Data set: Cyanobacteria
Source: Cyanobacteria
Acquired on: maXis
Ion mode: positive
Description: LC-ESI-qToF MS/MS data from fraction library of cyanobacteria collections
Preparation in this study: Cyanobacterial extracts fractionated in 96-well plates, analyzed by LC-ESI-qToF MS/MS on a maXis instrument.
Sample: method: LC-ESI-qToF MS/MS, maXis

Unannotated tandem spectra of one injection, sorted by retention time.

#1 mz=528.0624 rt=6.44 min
125.061 (3), 132.056 (3), 137.045 (2), 140.053 (14), 141.054 (5), 168.037 (4), 170.030 (3), 192.000 (2), 205.990 (2), 221.130 (5), 257.104 (4), 268.068 (3), 271.105 (3), 280.132 (3), 293.079 (11), 294.083 (6), 295.082 (7), 297.079 (3), 306.038 (2), 370.244 (2), 383.969 (4), 396.153 (3), 432.125 (6), 434.125 (4), 454.111 (5), 456.104 (3), 457.108 (2), 492.087 (4), 496.078 (3), 497.738 (3), 500.330 (4), 500.365 (3), 516.310 (3), 526.059 (62), 526.284 (4), 528.059 (100)

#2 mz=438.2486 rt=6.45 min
95.104 (6), 131.054 (7), 134.095 (6), 141.056 (6), 152.055 (8), 161.041 (7), 167.083 (7), 170.104 (7), 178.067 (6), 196.087 (8), 199.117 (6), 218.066 (8), 241.213 (7), 242.101 (8), 252.859 (6), 264.931 (7), 303.235 (8), 338.202 (6), 350.206 (6), 364.180 (6), 373.202 (8), 374.118 (8), 374.222 (8), 377.247 (6), 387.208 (8), 392.210 (7), 400.080 (8), 400.196 (6), 436.245 (7), 438.246 (100)

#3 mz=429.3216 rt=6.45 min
113.026 (8), 123.121 (8), 133.106 (10), 141.060 (9), 144.090 (8), 154.096 (14), 156.025 (10), 157.105 (8), 163.150 (9), 168.052 (10), 173.005 (10), 196.053 (8), 212.092 (11), 216.072 (8), 223.088 (8), 224.093 (8), 224.127 (9), 245.130 (9), 274.089 (8), 297.210 (9), 299.211 (11), 305.127 (9), 317.228 (8), 333.137 (10), 341.199 (8), 350.892 (8), 373.202 (8), 387.204 (8), 393.270 (10), 404.203 (8), 404.339 (9), 409.285 (9), 420.168 (9), 426.301 (10), 427.304 (8), 429.316 (100)

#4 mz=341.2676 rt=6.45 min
111.016 (7), 134.098 (8), 137.985 (7), 148.127 (7), 159.080 (8), 160.076 (7), 175.145 (7), 185.130 (6), 211.099 (6), 225.117 (7), 235.077 (7), 244.162 (10), 260.062 (6), 288.133 (7), 288.160 (8), 290.089 (6), 295.118 (9), 299.106 (6), 300.086 (6), 303.180 (7), 303.228 (6), 307.115 (7), 318.307 (7), 318.986 (7), 319.150 (36), 319.290 (8), 322.196 (7), 324.132 (7), 325.219 (10), 326.217 (7), 327.655 (21), 328.165 (8), 328.654 (7), 329.157 (7), 339.166 (9), 341.265 (100)

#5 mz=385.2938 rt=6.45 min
118.956 (7), 153.056 (6), 166.068 (12), 181.090 (6), 206.097 (8), 220.075 (7), 229.076 (5), 232.114 (6), 234.138 (6), 255.178 (8), 259.158 (10), 260.107 (6), 261.190 (7), 263.123 (6), 268.885 (8), 271.082 (6), 276.133 (5), 276.967 (6), 280.959 (5), 293.063 (6), 294.325 (6), 304.012 (6), 305.130 (8), 308.180 (8), 312.236 (7), 317.158 (6), 321.190 (7), 324.171 (5), 336.137 (6), 345.670 (5), 354.150 (7), 355.159 (6), 368.710 (8), 373.822 (6), 383.254 (8), 385.291 (100)

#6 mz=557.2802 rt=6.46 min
120.088 (7), 189.113 (8), 189.161 (8), 203.077 (7), 205.041 (7), 217.156 (8), 221.004 (8), 262.984 (9), 272.126 (7), 284.906 (7), 348.142 (8), 348.258 (14), 362.135 (10), 371.139 (9), 375.235 (7), 376.173 (11), 386.151 (7), 386.211 (7), 389.134 (11), 389.168 (8), 403.251 (8), 403.795 (8), 404.160 (9), 486.333 (7), 492.275 (14), 492.771 (7), 500.334 (14), 506.286 (11), 507.810 (7), 517.281 (8), 519.497 (8), 523.023 (8), 523.306 (7), 545.481 (8), 555.270 (10), 557.276 (100)

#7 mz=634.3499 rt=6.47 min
97.008 (2), 134.101 (1), 135.111 (2), 155.106 (2), 196.135 (3), 202.096 (2), 230.156 (2), 252.150 (1), 257.152 (2), 273.123 (3), 274.133 (2), 280.132 (6), 288.159 (10), 369.178 (29), 370.183 (4), 376.265 (2), 387.189 (2), 428.317 (2), 454.361 (2), 455.218 (2), 468.264 (2), 471.569 (2), 496.240 (2), 500.333 (2), 501.002 (2), 501.330 (2), 512.230 (2), 513.235 (2), 543.298 (1), 573.340 (3), 575.334 (2), 591.262 (2), 609.798 (2), 631.299 (2), 632.304 (2), 634.344 (100)

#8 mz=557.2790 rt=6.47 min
138.062 (5), 139.105 (4), 185.141 (4), 186.103 (4), 187.150 (4), 198.971 (4), 204.093 (4), 215.146 (4), 224.109 (4), 258.277 (4), 265.135 (4), 282.024 (4), 322.840 (4), 340.149 (5), 358.166 (5), 359.134 (4), 360.180 (5), 385.193 (4), 386.186 (5), 387.157 (4), 399.710 (5), 403.743 (5), 404.164 (5), 461.232 (5), 463.241 (5), 479.137 (4), 492.268 (4), 513.671 (4), 515.296 (5), 516.297 (4), 519.969 (5), 528.069 (4), 537.496 (5), 550.723 (6), 555.254 (5), 557.275 (100)

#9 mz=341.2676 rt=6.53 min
96.994 (7), 117.067 (7), 134.106 (5), 138.025 (9), 186.136 (6), 189.129 (6), 213.058 (7), 217.054 (6), 219.067 (7), 226.029 (9), 227.026 (7), 240.228 (5), 243.894 (6), 244.177 (8), 274.053 (6), 277.215 (6), 285.081 (8), 301.145 (6), 301.204 (6), 303.135 (6), 307.105 (6), 310.133 (5), 315.165 (9), 318.243 (7), 319.159 (9), 319.227 (6), 324.125 (7), 325.097 (6), 327.661 (18), 328.158 (8), 328.652 (6), 333.170 (5), 339.164 (6), 339.246 (6), 339.719 (6), 341.267 (100)

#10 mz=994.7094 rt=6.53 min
370.233 (5), 387.251 (4), 404.276 (9), 500.333 (30), 501.338 (10), 502.342 (4), 515.314 (3), 517.360 (100), 518.364 (35), 519.370 (6)

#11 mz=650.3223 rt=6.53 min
128.959 (9), 153.061 (11), 158.997 (10), 163.094 (10), 166.130 (12), 184.097 (12), 192.055 (14), 194.099 (8), 197.142 (12), 204.102 (9), 210.145 (8), 251.099 (8), 273.180 (9), 311.259 (9), 335.126 (32), 336.125 (10), 342.204 (8), 361.189 (9), 408.959 (12), 416.268 (8), 430.982 (9), 462.288 (10), 468.363 (9), 473.221 (12), 500.332 (26), 518.300 (10), 534.230 (10), 535.832 (9), 537.247 (10), 545.221 (10), 614.259 (9), 636.276 (9), 647.312 (26), 647.586 (12), 648.319 (14), 650.317 (100)

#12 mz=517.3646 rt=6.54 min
278.207 (2), 404.277 (50), 405.281 (18), 406.281 (3), 515.317 (36), 515.482 (2), 517.359 (100)

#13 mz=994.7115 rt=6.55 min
370.237 (5), 387.247 (8), 404.276 (10), 500.334 (32), 501.337 (7), 502.268 (3), 502.338 (4), 515.318 (4), 516.308 (3), 517.360 (100), 518.363 (31), 519.365 (7)

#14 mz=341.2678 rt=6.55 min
101.000 (7), 127.998 (6), 134.097 (9), 147.107 (8), 158.967 (8), 159.092 (9), 209.073 (10), 214.050 (7), 227.138 (9), 229.004 (7), 231.020 (7), 231.154 (7), 272.119 (9), 274.049 (9), 275.115 (7), 276.131 (7), 289.084 (8), 292.903 (10), 304.109 (9), 307.024 (8), 307.192 (10), 313.218 (9), 319.138 (9), 319.167 (7), 319.661 (8), 322.135 (8), 324.146 (9), 324.329 (7), 327.664 (8), 328.154 (9), 328.659 (7), 329.164 (6), 333.141 (7), 339.176 (9), 339.213 (10), 341.265 (100)

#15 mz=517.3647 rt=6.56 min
183.067 (2), 202.813 (2), 209.091 (2), 233.149 (2), 236.109 (2), 255.725 (2), 265.161 (2), 276.202 (2), 277.155 (2), 278.213 (2), 285.935 (2), 290.181 (2), 347.270 (2), 349.120 (2), 360.225 (2), 372.247 (2), 376.030 (2), 386.207 (3), 386.259 (2), 390.127 (3), 404.277 (44), 405.280 (19), 406.383 (2), 418.326 (2), 451.495 (2), 453.952 (2), 459.302 (2), 485.282 (2), 489.359 (2), 489.495 (2), 501.002 (2), 508.003 (2), 510.001 (2), 515.317 (43), 515.675 (2), 517.360 (100)

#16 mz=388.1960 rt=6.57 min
91.053 (5), 99.030 (5), 107.059 (6), 122.096 (5), 130.075 (5), 135.030 (10), 147.082 (5), 152.050 (8), 153.059 (9), 154.069 (5), 175.040 (5), 178.068 (13), 180.082 (6), 188.052 (5), 216.936 (6), 227.147 (5), 232.079 (8), 238.114 (6), 246.089 (7), 247.104 (5), 248.102 (5), 274.092 (8), 278.120 (5), 286.125 (8), 302.137 (6), 338.150 (7), 356.169 (9), 357.178 (5), 358.162 (5), 369.191 (5), 370.181 (15), 371.187 (6), 372.190 (5), 385.292 (20), 386.297 (17), 388.193 (100)

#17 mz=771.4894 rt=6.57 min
166.067 (7), 168.049 (5), 181.087 (5), 185.019 (5), 187.128 (5), 196.229 (5), 229.197 (5), 249.185 (6), 275.154 (5), 288.914 (5), 303.155 (5), 325.226 (5), 333.032 (5), 351.232 (10), 353.253 (6), 360.063 (6), 370.243 (9), 377.227 (6), 407.214 (5), 440.249 (5), 496.806 (5), 500.329 (19), 519.257 (6), 563.666 (6), 610.669 (7), 634.347 (17), 635.336 (5), 650.329 (5), 696.314 (7), 725.240 (5), 767.357 (5), 767.429 (6), 768.446 (6), 769.456 (6), 769.570 (5), 771.484 (100)

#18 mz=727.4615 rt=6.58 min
105.071 (4), 108.023 (4), 111.039 (4), 114.088 (3), 156.094 (5), 208.079 (3), 240.271 (3), 262.081 (5), 266.089 (5), 300.124 (4), 315.289 (4), 319.074 (5), 330.212 (4), 332.070 (5), 358.185 (4), 391.193 (5), 404.203 (4), 484.296 (3), 500.334 (3), 502.282 (4), 511.256 (5), 518.382 (3), 537.755 (3), 562.301 (4), 579.233 (4), 613.746 (4), 618.261 (3), 629.381 (5), 641.352 (5), 667.181 (3), 686.427 (4), 694.286 (3), 710.384 (4), 724.395 (4), 725.406 (3), 727.457 (100)

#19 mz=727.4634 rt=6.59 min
105.069 (2), 160.116 (2), 201.017 (2), 201.113 (2), 225.115 (3), 289.090 (2), 295.091 (2), 322.079 (3), 324.093 (2), 360.252 (2), 364.655 (2), 367.252 (3), 368.095 (2), 383.227 (2), 383.871 (2), 389.243 (2), 393.744 (2), 405.249 (2), 428.264 (3), 438.239 (2), 496.979 (2), 499.801 (3), 513.405 (3), 520.728 (2), 527.201 (2), 530.621 (2), 600.301 (2), 601.311 (3), 613.663 (3), 617.169 (2), 651.823 (2), 683.926 (2), 720.382 (2), 723.564 (2), 725.436 (3), 727.458 (100)

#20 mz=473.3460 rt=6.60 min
91.057 (8), 135.120 (9), 159.110 (7), 183.086 (8), 184.064 (7), 186.147 (7), 189.165 (7), 193.091 (8), 204.002 (9), 217.156 (7), 217.189 (7), 235.132 (7), 236.148 (10), 243.056 (8), 251.052 (7), 269.238 (7), 276.103 (7), 302.255 (7), 303.145 (7), 308.149 (7), 316.035 (9), 316.085 (7), 328.890 (7), 330.205 (7), 332.212 (7), 348.260 (19), 359.089 (8), 378.291 (7), 392.229 (7), 393.223 (8), 395.278 (7), 416.175 (9), 426.166 (7), 440.534 (8), 456.365 (9), 473.342 (100)

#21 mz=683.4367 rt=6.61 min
123.084 (3), 124.999 (3), 161.138 (2), 171.063 (2), 249.044 (3), 271.106 (3), 271.158 (3), 288.191 (2), 292.158 (2), 315.176 (2), 341.211 (3), 347.200 (2), 357.150 (2), 361.178 (3), 371.129 (3), 400.212 (3), 401.216 (2), 410.136 (3), 441.265 (3), 445.212 (3), 464.152 (3), 474.313 (2), 480.301 (2), 489.271 (3), 546.374 (3), 549.229 (3), 580.251 (2), 597.325 (2), 613.712 (3), 620.342 (3), 626.459 (3), 649.180 (6), 657.858 (3), 674.315 (3), 680.115 (3), 683.432 (100)

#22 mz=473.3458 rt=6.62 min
125.052 (6), 140.062 (7), 145.014 (6), 158.030 (7), 161.097 (7), 166.068 (5), 177.111 (5), 184.959 (5), 189.162 (6), 190.160 (7), 203.991 (7), 224.912 (6), 227.144 (5), 231.987 (7), 236.148 (5), 243.177 (6), 248.103 (5), 250.932 (8), 257.114 (8), 283.296 (6), 292.900 (5), 301.138 (6), 319.142 (6), 322.200 (5), 327.210 (6), 348.254 (7), 352.243 (6), 387.143 (7), 428.012 (7), 428.128 (5), 428.313 (5), 455.352 (7), 469.148 (6), 470.252 (7), 471.338 (5), 473.344 (100)

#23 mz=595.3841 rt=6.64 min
133.076 (5), 134.097 (4), 141.051 (4), 142.052 (5), 157.081 (4), 201.124 (5), 221.231 (4), 244.133 (44), 245.135 (4), 262.147 (5), 263.088 (6), 266.056 (5), 284.271 (4), 289.192 (4), 313.972 (4), 319.238 (4), 322.221 (5), 331.170 (4), 337.219 (4), 355.185 (4), 355.227 (12), 356.230 (4), 392.221 (4), 431.106 (6), 453.727 (4), 469.251 (4), 500.357 (5), 507.129 (4), 509.276 (6), 520.291 (5), 524.399 (5), 526.068 (5), 554.466 (4), 558.344 (5), 593.311 (4), 595.381 (100)

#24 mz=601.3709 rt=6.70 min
134.096 (11), 222.185 (3), 244.133 (100), 245.137 (23), 357.238 (30), 358.242 (7)

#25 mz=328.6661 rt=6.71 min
91.055 (22), 119.087 (12), 123.110 (11), 131.083 (10), 137.995 (9), 169.111 (9), 171.009 (10), 204.093 (10), 207.058 (9), 233.021 (14), 239.230 (9), 240.268 (100), 245.894 (10), 251.184 (9), 264.164 (9), 270.280 (13), 270.912 (14), 281.233 (10), 285.276 (18), 286.319 (13), 304.185 (9), 311.238 (11), 313.275 (10), 315.116 (10), 319.656 (59), 319.725 (14), 320.113 (10), 320.166 (17), 320.676 (12), 321.172 (14), 322.675 (11), 328.662 (35)

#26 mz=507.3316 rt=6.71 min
96.081 (6), 107.088 (6), 111.043 (7), 112.050 (6), 146.066 (7), 155.069 (6), 156.074 (7), 168.033 (34), 170.030 (29), 172.064 (6), 201.133 (6), 243.121 (6), 256.135 (6), 259.116 (6), 309.030 (7), 316.123 (6), 322.011 (9), 328.666 (9), 339.279 (6), 340.105 (6), 348.004 (23), 348.031 (6), 349.009 (6), 350.003 (32), 351.009 (7), 352.000 (29), 353.014 (6), 381.185 (8), 404.231 (6), 415.185 (6), 422.222 (7), 471.277 (6), 475.293 (6), 489.196 (6), 505.308 (6), 507.328 (100)

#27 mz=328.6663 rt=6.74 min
99.977 (13), 157.118 (14), 188.033 (10), 197.136 (12), 207.113 (16), 209.082 (11), 216.149 (12), 222.181 (11), 239.230 (12), 240.269 (66), 249.088 (9), 254.082 (13), 268.190 (14), 289.086 (17), 293.176 (14), 306.143 (13), 310.311 (10), 311.087 (10), 313.269 (13), 316.074 (10), 317.110 (11), 319.659 (100), 320.160 (45), 320.673 (31), 321.170 (13), 322.239 (12), 328.664 (74)

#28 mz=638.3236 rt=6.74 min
97.010 (6), 133.085 (12), 165.088 (6), 177.111 (6), 180.146 (6), 185.103 (7), 199.092 (6), 199.137 (7), 207.052 (7), 235.049 (6), 244.131 (6), 244.168 (6), 245.139 (12), 266.076 (6), 268.066 (6), 282.084 (8), 302.103 (8), 310.119 (6), 313.331 (6), 327.009 (6), 337.153 (8), 369.182 (9), 370.192 (8), 373.156 (6), 390.139 (6), 403.192 (6), 421.253 (6), 457.704 (6), 496.256 (7), 500.334 (7), 529.223 (6), 553.309 (7), 634.356 (7), 635.347 (28), 635.418 (9), 638.321 (100)

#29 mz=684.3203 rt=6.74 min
133.085 (8), 189.132 (8), 196.140 (8), 271.080 (11), 289.081 (23), 299.071 (26), 300.117 (9), 301.074 (13), 305.097 (9), 306.147 (11), 317.078 (11), 348.681 (8), 353.122 (12), 371.133 (32), 372.140 (12), 383.219 (9), 387.282 (8), 388.164 (8), 389.141 (39), 390.143 (10), 401.144 (8), 445.225 (7), 514.185 (13), 515.182 (11), 555.291 (7), 564.309 (8), 597.320 (10), 599.697 (9), 620.327 (12), 622.334 (22), 623.354 (11), 638.311 (23), 639.314 (14), 661.743 (7), 682.188 (8), 684.316 (100)

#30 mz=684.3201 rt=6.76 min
110.066 (9), 134.105 (8), 169.930 (8), 201.048 (9), 209.036 (8), 242.052 (8), 271.075 (12), 284.993 (9), 299.073 (9), 317.083 (12), 317.119 (14), 329.667 (9), 332.132 (8), 335.120 (8), 353.112 (18), 357.206 (10), 358.230 (9), 371.128 (59), 372.121 (11), 373.136 (8), 378.187 (9), 389.139 (62), 407.146 (11), 498.190 (9), 498.706 (9), 514.182 (19), 517.205 (11), 529.283 (8), 547.240 (8), 592.733 (9), 606.195 (9), 622.347 (14), 638.315 (41), 639.319 (8), 640.323 (14), 684.316 (100)
